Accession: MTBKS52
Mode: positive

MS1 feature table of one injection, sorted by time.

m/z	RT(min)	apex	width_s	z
613.239	14.01	1.5e1	5	-
663.464	14.01	1.0e1	3	-
417.246	14.02	3.7e1	16	-
145.960	14.02	2.1e1	5	-
137.974	14.02	1.1e1	3	-
141.986	14.03	4.4e1	27	-
182.969	14.03	3.3e1	15	-
117.963	14.03	1.3e1	9	-
263.246	14.04	2.9e1	5	-
110.022	14.04	2.4e1	19	-
158.965	14.04	2.3e1	7	-
355.285	14.05	1.3e1	9	-
113.961	14.05	1.1e1	5	-
614.514	14.05	1.3e1	2	-
114.017	14.05	8.1e0	5	-
537.193	14.07	1.8e1	9	-
284.916	14.07	1.7e1	7	-
374.306	14.07	1.2e1	4	-
113.017	14.08	3.0e1	20	-
578.209	14.08	1.4e1	5	-
333.155	14.09	3.5e1	2	-
483.280	14.09	2.9e1	4	-
639.121	14.09	1.7e1	3	-
109.101	14.09	1.5e1	3	-
112.520	14.10	3.3e1	25	-
245.887	14.10	2.4e1	6	-
209.159	14.10	1.0e1	2	-
493.172	14.10	9.1e0	5	-
223.177	14.11	1.0e1	3	-
102.134	14.11	7.1e0	7	-
243.212	14.11	1.6e1	6	-
965.567	14.11	1.4e1	6	-
334.164	14.11	1.3e1	3	-
966.548	14.11	1.0e1	6	-
123.120	14.11	9.1e0	3	-
452.404	14.12	2.9e1	7	-
312.267	14.12	2.2e1	11	-
101.008	14.12	1.2e1	5	-
701.118	14.12	6.1e0	3	-
165.993	14.13	2.1e1	12	-
302.984	14.13	1.8e1	3	-
101.510	14.13	1.1e1	2	-
353.332	14.15	2.5e1	6	-
158.961	14.15	1.5e1	5	-
149.021	14.15	7.1e0	5	-
144.994	14.16	1.1e1	5	-
138.978	14.16	9.1e0	5	-
111.525	14.16	4.9e1	6	-
337.277	14.16	3.2e1	9	-
115.967	14.16	2.5e1	8	-
115.970	14.17	2.1e1	6	-
702.545	14.17	1.6e1	8	-
156.989	14.17	8.9e0	4	-
711.471	14.18	4.8e1	4	-
271.102	14.18	4.0e1	4	-
290.618	14.18	2.7e1	16	-
734.477	14.18	2.0e1	4	-
101.071	14.18	1.9e1	8	-
712.491	14.19	2.7e1	4	-
261.222	14.19	1.5e1	6	-
178.999	14.19	6.1e0	4	-
399.315	14.20	1.0e1	5	-
483.281	14.21	4.1e1	4	-
243.890	14.21	3.8e1	9	-
497.316	14.21	2.4e1	8	-
117.965	14.21	8.3e0	5	-
510.439	14.21	7.1e0	4	-
109.098	14.21	6.1e0	4	-
433.250	14.21	1.5e1	4	-
818.455	14.21	6.1e0	6	-
384.198	14.22	2.9e1	4	-
101.012	14.22	1.1e1	11	-
577.578	14.22	7.1e0	4	-
532.408	14.23	3.5e1	7	-
594.611	14.23	8.1e0	4	-
114.022	14.23	8.1e0	5	-
625.817	14.23	6.5e0	6	-
506.257	14.24	2.0e1	6	-
658.524	14.24	1.4e1	5	-
570.466	14.24	1.2e1	4	-
314.293	14.24	1.1e1	4	-
480.467	14.24	8.1e0	6	-
549.417	14.25	5.1e1	4	-
532.419	14.25	4.5e1	3	-
384.699	14.25	1.6e1	10	-
355.286	14.25	1.1e1	6	-
634.419	14.26	2.3e1	5	-
543.202	14.26	1.9e1	5	-
291.621	14.26	1.7e1	6	-
100.015	14.26	1.4e1	9	-
625.834	14.26	8.1e0	8	-
103.961	14.26	7.0e0	5	-
617.424	14.27	3.2e1	8	-
223.995	14.27	2.8e1	2	-
101.507	14.27	1.1e1	10	-
641.121	14.27	1.5e1	8	-
112.518	14.28	3.4e1	15	-
270.607	14.28	2.4e1	6	-
506.261	14.28	2.3e1	4	-
142.994	14.28	1.8e1	6	-
385.200	14.28	1.6e1	3	-
110.020	14.28	1.6e1	23	-
965.531	14.28	1.1e1	5	-
687.131	14.28	1.0e1	7	-
616.417	14.29	3.3e1	5	-
634.443	14.29	1.8e1	6	-
648.647	14.29	6.3e0	4	-
689.118	14.29	6.1e0	5	-
1023.469	14.30	1.0e1	4	-
157.001	14.31	1.1e1	3	-
138.978	14.31	1.0e1	4	-
467.289	14.32	4.3e1	4	-
186.980	14.32	2.8e1	8	1
245.887	14.32	2.2e1	5	-
110.023	14.32	1.6e1	4	-
504.455	14.32	6.1e0	5	-
100.014	14.32	2.1e1	4	-
685.149	14.32	1.5e1	8	-
286.910	14.32	1.4e1	3	-
146.983	14.32	1.1e1	5	-
355.296	14.32	8.1e0	5	-
526.436	14.33	2.1e1	2	-
421.356	14.33	8.7e0	5	-
114.018	14.33	8.5e0	10	-
449.281	14.34	4.3e1	3	-
115.968	14.35	2.4e1	8	-
185.999	14.35	6.1e0	4	-
271.102	14.36	3.8e1	10	-
291.615	14.36	1.8e1	4	-
508.277	14.36	1.4e1	2	-
604.593	14.36	7.1e0	5	-
512.525	14.36	6.1e0	3	-
483.272	14.37	2.5e1	3	-
715.210	14.37	1.3e1	4	-
466.430	14.38	1.7e1	8	-
496.455	14.38	1.2e1	6	-
101.013	14.38	1.1e1	8	-
290.618	14.38	2.3e1	15	-
399.317	14.38	1.4e1	5	-
522.512	14.38	6.1e0	7	-
241.888	14.39	1.9e1	4	-
239.241	14.39	9.7e0	5	-
485.299	14.40	4.2e1	10	-
186.987	14.40	3.0e1	3	-
223.992	14.40	2.5e1	10	-
537.194	14.40	1.7e1	4	-
989.535	14.40	8.1e0	5	-
613.205	14.40	7.4e0	3	-
545.185	14.40	7.1e0	4	-
302.986	14.41	4.4e1	4	-
145.958	14.41	2.3e1	16	-
100.958	14.41	1.0e1	7	-
581.209	14.41	9.1e0	4	-
243.887	14.42	4.4e1	10	-
141.989	14.42	3.1e1	6	-
142.997	14.42	2.1e1	3	-
158.965	14.42	1.4e1	3	-
113.021	14.43	3.4e1	6	-
145.963	14.43	2.6e1	5	-
367.190	14.43	2.4e1	5	-
468.287	14.43	1.7e1	4	-
450.287	14.43	1.3e1	5	-
144.986	14.43	1.1e1	4	-
689.138	14.43	1.0e1	3	-
377.340	14.43	8.1e0	3	-
438.393	14.43	6.9e0	4	-
367.197	14.43	3.0e1	7	-
239.249	14.43	1.2e1	5	-
408.371	14.43	9.1e0	4	-
353.326	14.43	7.9e0	6	-
540.582	14.43	7.8e0	3	-
684.136	14.43	7.1e0	4	-
1022.469	14.43	6.1e0	4	-
292.620	14.44	8.1e0	4	-
639.132	14.45	2.3e1	5	-
291.619	14.45	2.2e1	3	-
352.334	14.45	2.0e1	7	-
110.024	14.45	1.2e1	4	-
613.232	14.45	1.1e1	3	-
540.713	14.45	7.1e0	5	-
480.463	14.46	1.5e1	4	-
377.329	14.46	1.0e1	4	-
468.296	14.47	1.4e1	4	-
149.022	14.47	7.1e0	5	-
143.963	14.48	5.1e1	34	-
507.276	14.48	5.0e1	12	-
101.075	14.48	2.2e1	6	-
337.277	14.48	2.0e1	12	-
417.250	14.48	2.0e1	6	-
578.200	14.48	1.9e1	4	-
223.997	14.49	2.4e1	4	-
338.348	14.49	1.7e1	6	-
686.133	14.49	1.0e1	5	-
620.624	14.49	9.1e0	4	-
138.977	14.49	1.1e1	5	-
185.988	14.49	1.0e1	3	-
186.978	14.50	2.8e1	8	-
182.196	14.50	1.0e1	6	-
313.912	14.50	1.0e1	4	-
686.152	14.50	6.1e0	5	-
709.142	14.51	7.1e0	6	-
449.269	14.53	3.7e1	6	-
182.964	14.53	3.3e1	18	-
512.239	14.53	1.3e1	10	-
272.099	14.53	7.1e0	6	-
542.703	14.53	6.1e0	6	-
142.993	14.54	1.7e1	5	-
484.292	14.54	8.1e0	8	-
314.284	14.55	4.8e1	8	-
485.296	14.55	4.7e1	10	-
101.070	14.55	2.7e1	8	-
687.135	14.55	1.6e1	7	-
433.243	14.55	9.1e0	3	-
271.606	14.55	7.1e0	4	-
494.480	14.56	1.2e1	3	-
146.982	14.56	1.0e1	5	-
590.568	14.56	8.1e0	5	-
570.443	14.56	7.1e0	5	-
509.493	14.56	7.1e0	5	-
115.968	14.57	2.8e1	6	-
965.533	14.57	1.1e1	5	-
450.276	14.57	1.0e1	5	-
507.282	14.58	4.9e1	6	-
468.279	14.58	1.5e1	5	-
114.017	14.59	1.0e1	6	-
480.470	14.60	1.4e1	4	-
125.969	14.60	1.0e1	5	-
582.242	14.60	1.7e1	4	-
682.148	14.60	1.0e1	4	-
498.503	14.60	8.1e0	4	-
512.757	14.60	6.1e0	6	-
639.132	14.61	1.9e1	10	-
270.606	14.61	1.7e1	8	-
137.971	14.61	7.1e0	5	-
605.614	14.61	6.1e0	5	-
518.481	14.62	9.1e0	7	-
574.526	14.62	9.1e0	4	-
543.209	14.63	2.6e1	13	-
483.284	14.63	2.0e1	6	-
443.359	14.63	7.1e0	4	-
367.629	14.64	3.4e1	4	-
738.405	14.64	3.1e1	5	-
337.277	14.64	2.1e1	5	-
506.256	14.64	2.1e1	7	-
737.376	14.65	4.7e1	3	-
388.149	14.65	2.8e1	4	-
542.212	14.65	2.2e1	4	-
721.407	14.65	2.1e1	5	-
389.146	14.65	1.6e1	4	-
537.197	14.65	1.3e1	11	-
506.267	14.65	2.2e1	8	-
368.626	14.65	1.2e1	5	-
486.303	14.65	9.1e0	4	-
686.114	14.65	7.1e0	5	-
243.888	14.66	5.1e1	8	-
112.518	14.66	2.8e1	9	-
780.269	14.66	2.3e1	4	-
368.133	14.66	1.2e1	4	-
101.970	14.66	1.0e1	5	-
302.987	14.67	4.2e1	11	-
685.125	14.67	1.6e1	7	-
639.140	14.68	1.8e1	5	-
566.583	14.68	1.6e1	6	-
608.637	14.68	1.1e1	6	-
520.497	14.68	1.1e1	7	-
548.512	14.68	1.1e1	7	-
468.471	14.68	9.1e0	4	-
715.223	14.69	1.4e1	4	-
114.013	14.69	1.1e1	6	-
534.491	14.69	7.6e0	3	-
449.264	14.71	3.8e1	4	-
640.154	14.71	1.3e1	4	-
496.490	14.71	8.2e0	4	-
591.564	14.71	6.5e0	3	-
137.969	14.72	1.1e1	5	-
540.451	14.73	1.6e1	5	-
338.344	14.73	1.5e1	4	-
485.300	14.75	4.2e1	5	-
354.340	14.75	3.2e1	4	-
223.991	14.75	2.7e1	8	-
270.605	14.75	1.5e1	7	-
646.634	14.75	1.2e1	6	-
448.268	14.76	4.8e1	7	-
314.284	14.76	4.6e1	5	-
632.636	14.76	1.1e1	4	-
102.136	14.76	9.7e0	5	-
117.964	14.76	8.1e0	6	-
354.343	14.76	2.6e1	5	-
224.998	14.76	1.0e1	4	-
271.102	14.77	2.8e1	6	-
102.131	14.78	1.7e1	8	-
576.568	14.78	1.2e1	5	-
564.560	14.78	1.1e1	3	-
634.651	14.78	1.0e1	6	-
620.622	14.78	1.0e1	4	-
873.522	14.78	7.8e0	3	-
114.023	14.78	7.1e0	7	-
337.275	14.79	2.5e1	6	-
110.021	14.79	1.6e1	13	-
584.476	14.79	8.2e0	6	-
492.465	14.80	1.0e1	5	-
576.557	14.80	9.1e0	5	-
1021.502	14.80	7.1e0	5	-
726.490	14.80	7.1e0	4	-
352.186	14.81	2.4e1	4	-
304.982	14.81	2.1e1	4	-
223.986	14.82	2.3e1	4	-
594.605	14.82	1.4e1	8	-
538.191	14.82	1.2e1	4	-
582.239	14.82	1.0e1	5	-
530.464	14.82	9.4e0	3	-
658.530	14.82	7.1e0	5	-
449.274	14.84	2.8e1	4	-
618.602	14.84	1.4e1	5	-
550.532	14.85	1.5e1	4	-
354.186	14.85	9.1e0	5	-
534.506	14.86	1.7e1	8	-
466.269	14.87	4.4e1	7	-
186.988	14.87	3.1e1	5	-
291.619	14.87	2.0e1	12	-
290.614	14.87	1.3e1	5	-
186.984	14.87	3.6e1	3	-
508.283	14.87	2.1e1	3	-
110.016	14.87	1.2e1	7	-
506.260	14.88	1.5e1	4	-
495.479	14.88	9.1e0	5	-
145.957	14.89	2.3e1	8	-
606.605	14.89	1.8e1	4	-
468.288	14.89	1.3e1	3	-
552.560	14.90	1.7e1	3	-
682.151	14.90	1.2e1	8	-
452.430	14.90	1.1e1	5	-
672.621	14.90	9.1e0	4	-
284.915	14.91	4.5e1	5	-
522.513	14.91	1.8e1	9	-
506.477	14.91	1.6e1	5	-
117.960	14.91	1.6e1	2	-
483.278	14.91	1.5e1	3	-
526.545	14.91	1.3e1	3	-
302.987	14.92	3.7e1	5	-
145.960	14.92	2.4e1	4	-
241.891	14.92	2.2e1	14	-
518.478	14.92	1.4e1	6	-
579.555	14.92	1.2e1	6	-
314.287	14.93	4.4e1	10	-
449.283	14.93	3.2e1	3	-
540.208	14.93	2.0e1	3	-
564.551	14.93	1.6e1	6	-
149.030	14.93	1.0e1	4	-
570.488	14.93	8.1e0	5	-
376.329	14.93	1.5e1	2	-
146.983	14.93	1.5e1	3	-
100.959	14.93	1.2e1	3	-
491.172	14.93	6.1e0	4	-
572.518	14.94	1.2e1	9	-
638.289	14.94	8.5e0	5	-
603.561	14.94	7.1e0	5	-
532.493	14.95	1.5e1	6	-
586.534	14.95	1.0e1	4	-
687.142	14.96	1.7e1	10	-
574.538	14.96	1.2e1	4	-
338.174	14.97	4.7e1	4	-
223.994	14.97	4.2e1	6	-
467.291	14.97	3.7e1	6	-
271.093	14.97	2.1e1	6	-
560.515	14.97	1.7e1	5	-
291.623	14.97	1.5e1	8	-
616.593	14.97	1.5e1	3	-
111.785	14.97	6.1e0	4	-
336.337	14.98	4.4e1	5	-
506.246	14.98	2.2e1	4	-
590.564	14.98	1.6e1	3	-
618.602	14.98	1.5e1	4	-
103.964	14.98	1.1e1	5	-
157.087	14.98	7.1e0	8	-
314.912	14.98	6.8e0	4	-
263.244	14.98	4.7e1	7	-
338.338	14.99	2.1e1	3	-
580.218	14.99	2.1e1	5	-
137.968	14.99	1.5e1	8	-
156.996	14.99	1.4e1	4	-
245.229	14.99	1.4e1	7	-
532.484	14.99	1.4e1	6	-
682.158	14.99	1.4e1	7	-
284.917	15.00	4.7e1	3	-
138.982	15.00	2.1e1	4	-
453.791	15.00	2.1e1	6	-
466.444	15.00	1.2e1	4	-
101.076	15.01	5.2e1	6	-
165.993	15.01	2.7e1	5	-
641.134	15.01	1.5e1	5	-
582.606	15.01	1.1e1	4	-
207.023	15.01	8.3e0	5	-
548.517	15.02	1.9e1	3	-
647.653	15.02	8.1e0	4	-
283.280	15.03	1.5e1	4	-
609.638	15.03	1.2e1	7	-
570.484	15.03	1.1e1	5	-
593.577	15.03	1.1e1	3	-
156.991	15.04	1.5e1	6	-
